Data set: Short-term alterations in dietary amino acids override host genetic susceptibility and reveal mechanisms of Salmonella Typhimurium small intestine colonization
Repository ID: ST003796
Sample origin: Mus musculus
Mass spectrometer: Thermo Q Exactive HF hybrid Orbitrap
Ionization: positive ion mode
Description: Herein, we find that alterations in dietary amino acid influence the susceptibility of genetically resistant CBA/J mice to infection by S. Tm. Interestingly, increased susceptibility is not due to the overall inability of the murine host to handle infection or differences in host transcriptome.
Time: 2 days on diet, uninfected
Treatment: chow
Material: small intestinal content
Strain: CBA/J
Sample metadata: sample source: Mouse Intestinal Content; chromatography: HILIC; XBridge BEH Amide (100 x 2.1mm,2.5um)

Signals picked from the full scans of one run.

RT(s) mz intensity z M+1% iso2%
417 357.213 6.4e5 - - -
417 395.192 7.7e5 - - -
417 979.453 7.6e5 1 31 11
417 489.728 5.5e5 2 58 -
417 524.271 5.3e5 1 33 -
417 407.229 9.1e5 1 22 -
417 321.115 6.9e5 1 16 -
417 290.134 4.6e5 - - -
418 280.090 6.6e5 1 12 -
418 258.108 3.3e6 1 12 3
418 978.449 1.4e6 - - -
418 277.118 1.4e6 1 15 -
418 876.951 2.9e6 2 96 -
418 269.111 4.8e5 - - -
418 450.201 5.8e5 1 17 -
418 878.455 5.5e5 - - -
419 687.382 1.2e6 - - -
419 255.107 9.7e5 1 12 -
419 858.961 7.0e5 2 96 -
419 850.448 1.3e6 2 104 -
419 494.812 4.9e5 - - -
419 229.118 3.7e6 1 11 -
419 256.081 1.2e6 1 14 -
419 230.114 1.3e6 - - -
419 272.134 1.2e6 1 12 -
419 391.218 4.7e5 1 19 -
420 268.127 1.7e6 1 10 -
420 278.117 1.0e6 1 11 -
420 239.103 5.6e5 1 13 -
420 228.134 2.2e6 1 12 -
420 348.176 1.7e6 1 16 -
420 877.954 1.4e6 1 15 -
420 479.297 6.9e5 - - -
420 216.098 5.6e5 - - -
420 303.166 1.2e6 - - -
420 388.135 6.2e5 1 18 -
420 566.245 5.2e5 - - -
421 279.101 9.0e5 1 10 -
421 164.092 4.9e5 - - -
421 485.250 2.8e6 1 28 5
421 659.387 1.9e6 1 38 7
421 277.085 5.1e5 - - -
421 749.346 4.7e5 - - -
421 377.214 1.6e6 1 16 -
422 876.457 8.0e5 - - -
422 538.251 5.1e5 1 27 -
422 237.090 4.9e5 - - -
422 285.160 4.6e5 - - -
423 206.165 3.1e6 1 15 -
423 126.103 1.2e6 1 8 -
423 412.245 3.2e6 2 44 -
423 292.202 1.2e6 1 24 -
423 133.074 1.8e6 - - -
423 389.203 6.3e5 1 18 -
423 959.482 4.6e5 1 47 -
424 844.929 1.1e6 2 104 -
424 320.181 5.1e5 1 17 -
424 154.059 7.2e5 - - -
424 133.074 1.7e6 1 6 -
424 607.272 4.7e5 - - -
425 367.205 2.1e6 1 20 7
425 260.160 1.8e6 1 15 -
425 114.066 7.8e5 - - -
425 228.098 6.2e5 - - -
425 391.230 5.4e5 1 15 -
426 622.319 1.8e6 - - -
426 771.388 3.5e6 1 35 11
426 145.097 1.3e6 - - -
426 518.293 8.0e5 1 24 -
426 509.276 3.2e6 1 30 5
426 286.151 4.9e5 - - -
427 623.323 6.1e5 - - -
427 317.182 1.1e6 - - -
427 793.370 5.9e5 1 34 -
427 573.335 5.6e5 1 34 -
427 581.293 1.8e6 1 31 7
428 494.812 4.7e5 - - -
428 335.138 1.1e6 1 14 -
428 356.120 9.7e5 1 29 7
428 246.108 8.8e5 1 12 -
428 225.098 8.6e5 1 12 -
428 254.111 5.5e5 - - -
428 74.096 3.7e6 - - -
428 232.129 3.7e6 1 12 -
428 264.101 1.4e6 1 10 5
429 118.086 7.4e5 - - -
429 187.108 1.2e6 - - -
429 301.151 6.2e5 - - -
430 400.219 1.1e6 1 19 -
430 515.282 6.4e5 - - -
430 704.382 3.0e6 1 33 7
430 726.364 1.2e6 1 31 7
430 352.150 1.2e6 1 21 -
430 312.111 1.1e6 1 14 -
430 375.187 1.3e6 1 19 -
430 230.150 6.4e5 - - -
430 467.250 2.2e6 1 23 4
431 244.140 1.9e6 1 10 -
431 315.170 7.9e5 1 22 -
431 409.206 2.0e6 1 18 -
